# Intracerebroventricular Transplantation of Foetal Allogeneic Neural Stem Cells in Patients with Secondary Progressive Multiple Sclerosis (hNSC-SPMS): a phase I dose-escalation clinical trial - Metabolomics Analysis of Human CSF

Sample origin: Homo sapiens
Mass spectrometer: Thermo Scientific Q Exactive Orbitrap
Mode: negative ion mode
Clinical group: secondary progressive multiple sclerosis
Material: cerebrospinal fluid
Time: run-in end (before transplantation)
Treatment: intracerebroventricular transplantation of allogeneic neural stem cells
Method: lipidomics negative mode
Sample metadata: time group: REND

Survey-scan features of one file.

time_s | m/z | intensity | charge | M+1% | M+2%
285 | 204.124 | 7.7e3 | - | - | -
285 | 217.119 | 7.6e3 | - | - | -
285 | 256.156 | 7.5e3 | - | - | -
285 | 254.140 | 7.2e3 | - | - | -
285 | 139.050 | 7.0e3 | - | - | -
285 | 270.155 | 6.8e3 | - | - | -
285 | 301.177 | 5.8e3 | - | - | -
286 | 206.118 | 8.2e3 | - | - | -
286 | 224.148 | 7.3e3 | - | - | -
286 | 138.091 | 7.1e3 | - | - | -
286 | 286.166 | 3.5e4 | - | - | -
286 | 232.155 | 1.0e4 | - | - | -
286 | 223.120 | 1.0e4 | - | - | -
286 | 252.161 | 8.8e3 | - | - | -
286 | 238.120 | 7.5e3 | - | - | -
286 | 285.182 | 7.0e3 | - | - | -
286 | 131.060 | 6.7e3 | - | - | -
286 | 130.065 | 6.3e3 | - | - | -
286 | 655.124 | 6.3e3 | - | - | -
287 | 345.016 | 1.3e4 | - | - | -
287 | 357.014 | 1.2e4 | - | - | -
287 | 373.063 | 1.2e4 | - | - | -
287 | 235.120 | 8.9e3 | - | - | -
287 | 243.053 | 8.0e3 | - | - | -
287 | 139.075 | 7.7e3 | - | - | -
287 | 184.134 | 7.3e3 | - | - | -
287 | 261.136 | 6.6e3 | - | - | -
287 | 431.033 | 8.2e3 | - | - | -
287 | 158.126 | 7.4e3 | - | - | -
287 | 438.824 | 6.8e3 | - | - | -
287 | 229.119 | 6.3e3 | - | - | -
287 | 229.025 | 5.9e3 | - | - | -
287 | 286.203 | 9.6e3 | - | - | -
287 | 300.182 | 7.5e3 | - | - | -
287 | 317.073 | 6.0e3 | - | - | -
288 | 410.987 | 1.5e4 | - | - | -
288 | 250.145 | 1.0e4 | - | - | -
288 | 376.907 | 8.5e3 | - | - | -
288 | 449.062 | 7.4e3 | - | - | -
288 | 299.259 | 7.4e3 | - | - | -
288 | 242.061 | 6.6e3 | - | - | -
288 | 300.044 | 1.0e4 | - | - | -
288 | 448.083 | 8.4e3 | - | - | -
288 | 583.102 | 8.2e3 | - | - | -
288 | 165.019 | 7.2e3 | - | - | -
288 | 283.228 | 6.9e3 | - | - | -
288 | 247.054 | 6.9e3 | - | - | -
288 | 525.133 | 6.4e3 | - | - | -
289 | 671.100 | 2.8e4 | - | - | -
289 | 389.291 | 2.2e4 | - | - | -
289 | 672.101 | 2.2e4 | - | - | -
289 | 673.099 | 1.6e4 | - | - | -
289 | 449.044 | 1.6e4 | - | - | -
289 | 392.074 | 1.1e4 | - | - | -
289 | 507.085 | 8.7e3 | - | - | -
289 | 301.006 | 7.4e3 | - | - | -
289 | 669.121 | 7.2e3 | - | - | -
289 | 361.260 | 7.0e3 | - | - | -
289 | 352.982 | 1.1e4 | - | - | -
289 | 232.062 | 8.8e3 | - | - | -
289 | 596.102 | 8.4e3 | - | - | -
289 | 264.172 | 7.3e3 | - | - | -
289 | 339.193 | 7.2e3 | - | - | -
289 | 270.979 | 7.1e3 | - | - | -
290 | 582.105 | 9.0e3 | - | - | -
290 | 243.160 | 6.0e3 | - | - | -
290 | 185.911 | 5.4e3 | - | - | -
290 | 434.949 | 9.2e3 | - | - | -
290 | 221.067 | 7.4e3 | - | - | -
290 | 179.056 | 6.5e3 | - | - | -
290 | 278.151 | 6.9e3 | - | - | -
290 | 175.133 | 6.7e3 | - | - | -
291 | 150.988 | 8.1e3 | - | - | -
291 | 181.009 | 6.1e3 | - | - | -
291 | 270.252 | 8.5e3 | - | - | -
291 | 156.990 | 7.9e3 | - | - | -
291 | 447.035 | 6.8e3 | - | - | -
292 | 196.901 | 1.1e4 | - | - | -
292 | 189.078 | 8.1e3 | - | - | -
292 | 200.092 | 8.0e3 | - | - | -
292 | 143.082 | 6.5e3 | - | - | -
292 | 145.086 | 6.2e3 | - | - | -
292 | 204.026 | 5.6e3 | - | - | -
292 | 268.167 | 7.9e3 | - | - | -
292 | 131.070 | 7.8e3 | - | - | -
292 | 134.046 | 6.9e3 | - | - | -
292 | 334.897 | 6.9e3 | - | - | -
292 | 225.149 | 6.8e3 | - | - | -
292 | 297.182 | 6.7e3 | - | - | -
292 | 206.129 | 6.7e3 | - | - | -
292 | 240.135 | 5.8e3 | - | - | -
293 | 310.935 | 8.3e3 | - | - | -
293 | 266.862 | 6.8e3 | 3 | 70 | -
293 | 182.861 | 6.4e3 | - | - | -
293 | 301.006 | 6.2e3 | - | - | -
293 | 201.858 | 5.6e3 | - | - | -
293 | 241.145 | 6.4e3 | - | - | -
293 | 331.959 | 5.0e3 | - | - | -
293 | 202.029 | 1.0e4 | - | - | -
293 | 222.113 | 6.5e3 | - | - | -
293 | 551.033 | 6.1e3 | - | - | -
293 | 172.957 | 6.0e3 | - | - | -
293 | 205.007 | 5.5e3 | - | - | -
294 | 269.861 | 9.5e3 | - | - | -
294 | 448.083 | 6.2e3 | - | - | -
294 | 220.996 | 7.0e3 | - | - | -
294 | 247.145 | 5.8e3 | - | - | -
295 | 159.938 | 7.0e3 | - | - | -
295 | 141.091 | 6.4e3 | - | - | -
295 | 243.179 | 5.0e3 | - | - | -
295 | 221.025 | 9.1e3 | - | - | -
296 | 135.894 | 6.9e3 | - | - | -
296 | 259.166 | 5.9e3 | - | - | -
296 | 145.086 | 5.9e3 | - | - | -
296 | 227.129 | 5.6e3 | - | - | -
296 | 191.019 | 5.6e3 | - | - | -
